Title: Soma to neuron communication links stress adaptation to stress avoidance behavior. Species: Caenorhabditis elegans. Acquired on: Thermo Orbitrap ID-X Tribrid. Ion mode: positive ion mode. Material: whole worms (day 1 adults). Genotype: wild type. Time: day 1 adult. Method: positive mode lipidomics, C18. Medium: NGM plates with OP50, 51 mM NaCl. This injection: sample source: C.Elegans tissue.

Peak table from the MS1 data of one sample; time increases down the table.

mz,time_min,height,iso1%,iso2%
940.7963,19.84,5.2e5,64,-
704.6551,19.84,3.6e5,63,-
786.7686,19.84,3.1e5,-,-
859.7579,19.84,2.7e5,-,-
952.7960,19.84,2.6e5,-,-
895.6778,19.84,1.9e5,-,-
968.8266,19.84,1.9e5,80,-
755.6154,19.86,9.8e5,49,-
274.2740,19.86,2.2e5,-,-
819.6469,19.86,1.9e5,-,-
880.7955,19.89,1.1e6,52,-
781.6312,19.89,5.0e5,-,-
921.6936,19.89,3.3e5,74,-
948.8218,19.89,2.6e5,-,-
890.7802,19.91,2.1e6,58,-
917.7991,19.91,1.1e6,-,-
847.7577,19.91,9.0e5,-,-
956.8271,19.91,8.5e5,76,-
836.7332,19.91,4.8e5,-,-
984.8586,19.91,3.8e5,77,-
883.6777,19.91,2.8e5,59,-
818.7076,19.91,2.4e5,-,-
920.7566,19.91,2.3e5,-,-
1018.8177,19.91,2.0e5,-,-
857.6622,19.91,1.9e5,-,-
726.6609,19.94,1.3e6,60,-
624.6287,19.94,4.3e5,-,-
448.3267,19.94,2.1e5,-,-
923.7888,19.94,2.1e5,-,-
954.7542,19.96,2.0e6,60,-
998.8157,19.96,1.8e6,70,32
750.7330,19.96,1.5e6,-,-
649.6130,19.96,1.0e6,57,-
933.6937,19.96,9.6e5,57,-
948.7986,19.96,6.0e5,62,-
400.2693,19.96,2.1e5,-,-
640.6237,19.99,1.0e6,-,-
710.7017,19.99,6.4e5,65,-
809.7418,19.99,5.9e5,-,-
867.7825,19.99,5.0e5,58,-
460.3632,19.99,4.0e5,-,-
520.3478,19.99,2.5e5,-,-
488.3580,19.99,2.0e5,-,-
430.2798,19.99,2.0e5,-,-
1202.3338,20.01,2.6e6,-,-
793.7110,20.01,2.4e6,33,-
647.6336,20.01,2.2e6,49,-
692.6916,20.01,1.7e6,55,-
690.6757,20.01,1.6e6,56,-
697.6103,20.01,1.4e6,-,-
392.2876,20.01,1.3e6,-,-
769.6313,20.01,6.6e5,43,-
760.7538,20.01,6.4e5,63,-
728.6913,20.01,3.3e5,-,-
374.2537,20.01,2.9e5,-,-
488.3217,20.01,2.3e5,-,-
706.6896,20.01,2.3e5,-,-
669.6155,20.01,1.9e5,-,-
733.6812,20.04,2.0e6,53,-
748.7183,20.04,1.2e6,-,-
446.3111,20.04,4.9e5,-,-
824.7334,20.04,3.8e5,66,-
870.7440,20.04,3.3e5,-,-
845.6623,20.04,2.1e5,-,-
681.6946,20.04,1.9e5,-,-
932.8269,20.06,2.5e6,61,-
916.7957,20.06,1.8e6,-,-
1012.8322,20.06,1.3e6,74,-
944.8269,20.06,9.9e5,68,-
983.7823,20.06,7.8e5,-,-
947.7096,20.06,7.6e5,-,-
935.8458,20.06,7.2e5,-,-
960.8579,20.06,7.0e5,87,-
850.7488,20.06,6.8e5,-,-
462.3061,20.06,4.5e5,-,-
973.8612,20.06,3.5e5,-,-
460.3267,20.06,3.4e5,-,-
1112.9383,20.06,2.1e5,-,-
846.7543,20.09,2.2e6,60,-
896.7582,20.09,6.6e5,-,-
881.7995,20.09,5.0e5,-,-
986.8160,20.09,5.0e5,-,-
1024.8299,20.09,4.3e5,79,-
986.8731,20.09,4.2e5,88,-
963.8189,20.09,3.3e5,-,-
871.6777,20.09,3.2e5,-,-
996.8007,20.09,3.1e5,61,-
436.2902,20.09,1.9e5,-,-
822.7543,20.12,2.0e6,62,-
788.7488,20.12,1.2e6,56,-
974.8164,20.12,8.0e5,70,-
746.7020,20.12,7.7e5,63,-
934.7749,20.12,6.2e5,-,-
909.6936,20.12,4.4e5,78,-
938.7800,20.12,3.7e5,-,-
490.3374,20.12,2.9e5,-,-
376.2692,20.12,2.7e5,-,-
897.6934,20.12,2.4e5,-,-
966.8106,20.12,2.1e5,-,-
953.7999,20.12,1.9e5,-,-
719.7021,20.14,2.3e6,51,-
654.6394,20.14,2.2e6,-,-
781.7109,20.14,1.5e6,30,-
724.7174,20.14,1.5e6,-,-
666.6392,20.14,1.3e6,-,-
988.8320,20.14,8.7e5,91,-
738.7335,20.14,8.2e5,-,-
928.7963,20.14,7.2e5,-,-
649.6127,20.14,6.8e5,-,-
954.8111,20.14,4.5e5,-,-
920.8264,20.17,2.2e6,63,24
894.8104,20.17,1.3e6,61,-
722.7384,20.17,1.0e6,-,-
899.7895,20.17,9.5e5,-,-
994.8185,20.17,6.8e5,50,-
948.8578,20.17,5.8e5,71,-
974.8735,20.17,5.6e5,-,-
884.7580,20.17,5.4e5,-,-
922.7714,20.17,5.1e5,-,-
923.7089,20.17,3.8e5,-,-
858.7495,20.17,3.8e5,-,-
859.6782,20.17,3.4e5,75,-
402.2848,20.17,3.3e5,-,-
936.7119,20.17,3.1e5,-,-
833.6623,20.17,3.0e5,-,-
838.7487,20.17,3.0e5,-,-
464.3216,20.17,2.5e5,-,-
930.8101,20.19,1.6e6,68,-
732.7228,20.19,1.5e6,64,-
795.6465,20.19,6.1e5,-,-
958.8422,20.19,5.8e5,-,-
730.7072,20.19,5.1e5,-,-
432.2955,20.19,4.6e5,-,-
406.2797,20.19,3.8e5,-,-
970.8424,20.19,3.7e5,72,-
506.3323,20.19,3.3e5,-,-
1000.8882,20.19,2.9e5,-,-
943.8156,20.19,2.8e5,-,-
263.2692,20.19,1.9e5,-,-
1000.8319,20.22,8.9e5,66,-
885.6930,20.22,5.6e5,66,-
418.2798,20.22,4.2e5,-,-
434.3110,20.22,3.2e5,-,-
424.3631,20.22,2.4e5,-,-
849.7371,20.22,2.1e5,-,-
814.7640,20.22,2.0e5,-,-
372.2743,20.22,2.0e5,-,-
492.4046,20.24,2.2e6,34,-
972.8002,20.24,1.7e6,65,-
886.7849,20.24,1.5e6,68,-
1014.8481,20.24,1.1e6,70,-
910.7771,20.24,1.0e6,-,-
810.7543,20.24,9.5e5,50,-
975.8769,20.24,4.3e5,70,-
1028.8629,20.24,4.0e5,83,-
821.6623,20.24,2.2e5,62,-
908.8230,20.27,7.1e5,59,-
880.7941,20.27,5.4e5,-,-
694.7080,20.27,3.5e5,-,-
745.6894,20.27,2.8e5,-,-
416.3005,20.27,2.6e5,-,-
504.3530,20.27,2.6e5,-,-
983.8214,20.27,2.4e5,-,-
912.8008,20.29,2.3e6,71,-
970.7855,20.29,1.7e6,-,-
946.8428,20.29,1.1e6,64,-
736.7538,20.29,8.9e5,52,-
722.6846,20.29,8.7e5,-,-
736.7183,20.29,7.6e5,-,-
872.7608,20.29,7.5e5,-,-
776.7492,20.29,7.1e5,-,-
666.6760,20.29,7.1e5,46,-
764.5741,20.29,6.4e5,72,-
734.7016,20.29,6.3e5,-,-
926.7804,20.29,4.9e5,-,-
783.6466,20.29,4.7e5,71,-
685.6102,20.29,4.4e5,46,-
649.6487,20.29,4.3e5,-,-
847.6778,20.29,3.8e5,-,-
751.7723,20.29,3.8e5,-,-
444.2955,20.29,2.5e5,-,-
689.6442,20.29,2.2e5,-,-
383.3307,20.29,2.1e5,-,-
394.2798,20.29,2.1e5,-,-
925.8043,20.32,1.0e6,-,-
988.8895,20.32,5.9e5,49,-
809.6626,20.32,5.1e5,-,-
464.3732,20.32,4.1e5,-,-
990.9021,20.32,3.4e5,-,-
688.5200,20.32,2.1e5,-,-
984.8012,20.34,2.2e6,57,-
936.7910,20.34,1.3e6,-,-
1026.8482,20.34,9.2e5,-,-
894.8089,20.34,5.9e5,-,-
983.7898,20.34,5.3e5,-,-
1040.8614,20.34,5.0e5,-,-
835.6779,20.34,3.1e5,-,-
1003.9089,20.34,2.1e5,80,-
483.4083,20.34,1.9e5,-,-
824.7701,20.37,8.9e5,63,-
911.7090,20.37,5.1e5,74,-
756.6979,20.37,5.1e5,-,-
962.8720,20.37,4.7e5,74,-
942.8111,20.37,4.5e5,-,-
438.3788,20.37,4.2e5,-,-
1010.8486,20.37,3.4e5,-,-
430.3161,20.37,2.5e5,-,-
518.3686,20.37,2.1e5,-,-
934.8413,20.40,1.3e6,90,28
1469.3440,20.40,1.1e6,-,-
1443.3251,20.40,5.7e5,-,-
797.6626,20.40,3.7e5,-,-
476.3217,20.40,3.2e5,-,-
393.2909,20.40,2.3e5,-,-
390.2849,20.40,2.3e5,-,-
571.4608,20.40,1.9e5,-,-
668.6553,20.42,2.3e6,-,-
675.6649,20.42,2.3e6,57,-
720.7215,20.42,2.2e6,50,-
996.8345,20.42,1.5e6,70,-
738.7333,20.42,1.5e6,49,-
651.6285,20.42,1.2e6,-,-
718.7075,20.42,1.0e6,38,-
753.7518,20.42,7.3e5,-,-
873.6942,20.42,7.1e5,-,-
1097.9558,20.42,6.5e5,-,-
1083.9401,20.42,4.4e5,90,-
915.7851,20.42,2.1e5,-,-
804.7798,20.45,2.6e6,54,-
1004.8636,20.45,2.3e6,65,-
927.8198,20.45,1.8e6,-,-
748.7178,20.45,1.4e6,71,-
961.8024,20.45,1.4e6,-,-
1002.8475,20.45,7.4e5,78,-
468.3894,20.45,4.2e5,-,-
450.3062,20.45,4.1e5,-,-
257.1681,20.45,2.6e5,-,-
532.3475,20.45,2.0e5,-,-
394.3526,20.45,1.9e5,-,-
1016.8643,20.47,7.9e5,91,-
998.8490,20.47,7.6e5,-,-
746.7021,20.47,7.3e5,-,-
920.8270,20.47,4.8e5,81,-
1085.9545,20.47,3.3e5,68,-
1002.9045,20.47,3.0e5,-,-
876.7622,20.47,2.0e5,-,-
755.6953,20.50,2.0e6,-,-
734.7385,20.50,1.7e6,-,-
974.8169,20.50,1.1e6,57,-
1031.8821,20.50,6.7e5,-,-
986.8134,20.50,6.2e5,68,-
1030.8794,20.50,6.1e5,-,-
887.7092,20.50,5.4e5,-,-
1099.9692,20.50,3.9e5,-,-
894.8094,20.50,3.6e5,-,-
518.3323,20.50,2.3e5,-,-
380.2279,20.50,1.8e5,-,-
1425.3915,20.52,2.4e6,108,-
752.7489,20.52,1.6e6,-,-
682.6709,20.52,1.4e6,48,-
689.6801,20.52,1.2e6,-,-
732.7225,20.52,8.0e5,53,-
665.6444,20.52,6.0e5,-,-
628.4992,20.52,3.3e5,-,-
452.3944,20.52,3.2e5,-,-
754.7549,20.52,3.0e5,-,-
516.3532,20.52,2.1e5,-,-
508.3479,20.52,2.0e5,-,-
823.6788,20.55,5.2e5,-,-
899.7108,20.55,3.7e5,-,-
849.6937,20.55,3.4e5,61,-
432.3319,20.57,2.4e5,-,-
751.5612,20.60,4.8e5,-,-
811.6795,20.60,4.7e5,-,-
914.7312,20.60,4.2e5,-,-
913.7244,20.60,4.2e5,-,-
921.8310,20.60,3.0e5,-,-
385.3465,20.60,2.7e5,-,-
875.7101,20.60,2.1e5,-,-
734.7017,20.62,1.5e6,67,-
666.6389,20.62,7.9e5,39,-
837.6936,20.62,2.5e5,-,-
1018.8788,20.65,1.3e6,63,-
749.7163,20.65,7.8e5,-,-
863.7092,20.65,2.4e5,-,-
1006.8790,20.68,2.4e6,81,-
976.8308,20.68,5.3e5,67,-
826.6969,20.68,3.6e5,-,-
785.7323,20.68,3.1e5,-,-
458.3114,20.68,2.0e5,-,-
750.7335,20.70,1.5e6,48,-
680.6550,20.70,9.3e5,-,-
825.6949,20.70,3.8e5,-,-
672.5256,20.70,2.2e5,-,-
705.6753,20.73,1.4e6,-,-
804.8165,20.73,1.1e6,-,-
748.7177,20.73,8.2e5,-,-
851.7092,20.73,4.0e5,-,-
790.8010,20.75,1.2e6,56,-
720.7227,20.75,1.1e6,-,-
615.4868,20.78,2.1e5,-,-
1008.8931,20.80,1.0e6,73,-
877.7246,20.83,3.9e5,-,-
964.8319,20.85,1.4e6,79,-
1020.8947,20.85,1.4e6,49,-
963.8197,20.85,1.2e6,-,-
868.8233,20.85,3.4e5,-,-
839.7101,20.88,6.7e5,57,-
835.7052,20.88,6.5e5,-,-
549.4875,20.88,3.3e5,-,-
694.6706,20.91,1.1e6,51,-
996.8949,20.93,2.3e6,68,-
881.8354,20.93,1.5e6,33,-
895.8508,20.93,1.3e6,-,-
736.7179,20.93,8.6e5,-,-
853.7251,20.93,6.2e5,-,-
899.8758,20.96,1.8e6,-,-
708.6863,20.96,1.7e6,-,-
858.8328,20.96,6.9e5,-,-
865.7256,20.96,4.0e5,-,-
1022.9055,20.96,3.8e5,-,-
575.5031,20.96,2.7e5,-,-
710.6992,20.96,2.2e5,-,-
778.7652,20.98,4.4e5,-,-
866.8040,21.01,1.4e6,-,-
879.7407,21.01,5.5e5,57,-
589.5189,21.03,2.3e5,-,-
979.8495,21.03,2.1e5,-,-
893.7562,21.06,5.1e5,-,-
1010.9096,21.08,7.9e5,93,-
862.8402,21.08,6.9e5,-,-
867.7414,21.11,3.6e5,70,-
909.8654,21.13,8.5e5,37,-
1024.9266,21.13,6.4e5,73,-
881.7564,21.13,3.7e5,-,-
908.8053,21.16,2.1e5,65,-
907.7716,21.21,4.4e5,78,-
1012.9262,21.24,1.6e6,88,-
896.8057,21.24,3.0e5,75,-
910.8218,21.26,5.9e5,65,-
1038.9415,21.26,3.9e5,82,-
884.8059,21.26,2.4e5,-,-
921.7877,21.26,2.4e5,-,-
966.8476,21.29,1.1e6,62,-
1026.9419,21.29,8.2e5,-,-
923.8835,21.29,7.4e5,39,-
916.7839,21.29,5.5e5,-,-
895.7725,21.29,3.2e5,-,-
968.8640,21.31,1.2e6,75,-
937.8978,21.31,9.5e5,40,13
909.7867,21.31,3.3e5,56,-
266.2438,21.31,2.2e5,-,-
872.8071,21.34,1.2e6,66,-
980.8624,21.34,9.4e5,64,-
834.7911,21.34,2.9e5,-,-
846.7912,21.34,2.3e5,-,-
886.8227,21.36,1.3e6,44,-
898.8220,21.36,8.6e5,53,-
904.8918,21.36,5.0e5,-,-
924.8376,21.36,2.4e5,63,-
970.9139,21.36,2.3e5,-,-
329.2468,21.36,1.9e5,-,-
848.8068,21.39,1.0e6,65,-
1040.9570,21.39,7.0e5,69,-
1027.9457,21.39,6.1e5,-,-
912.8384,21.39,5.8e5,63,-
835.7949,21.39,2.5e5,-,-
867.8201,21.42,2.3e6,38,8
982.8793,21.42,1.0e6,-,-
822.7909,21.42,3.8e5,-,-
527.4347,21.42,2.4e5,-,-
675.6778,21.44,1.2e6,-,-
994.8797,21.44,1.0e6,66,-
951.9122,21.44,7.9e5,46,-
919.8028,21.44,3.2e5,-,-
971.9176,21.44,1.9e5,-,-
881.8361,21.47,2.2e6,31,8
860.8066,21.47,1.5e6,60,-
836.8062,21.47,1.4e6,58,-
965.9266,21.47,5.6e5,-,-
923.8032,21.47,3.1e5,54,-
984.9314,21.47,2.8e5,54,-
900.8381,21.49,2.0e6,65,-
914.8530,21.49,2.0e6,62,-
958.9150,21.49,1.8e6,71,-
983.8825,21.49,7.4e5,-,-
644.4943,21.49,3.1e5,38,-
452.3946,21.49,3.1e5,35,-
921.9014,21.49,3.0e5,-,-
589.5187,21.49,2.9e5,-,-
502.3163,21.49,2.5e5,-,-
972.9307,21.52,1.3e6,78,-
927.8568,21.52,4.7e5,-,-
926.8538,21.52,4.2e5,-,-
1008.8939,21.52,3.9e5,71,-
1054.9733,21.52,3.1e5,87,-
940.8686,21.52,2.7e5,65,-
424.3633,21.52,2.4e5,44,-
1042.9729,21.54,2.4e6,81,-
996.8943,21.54,9.7e5,100,-
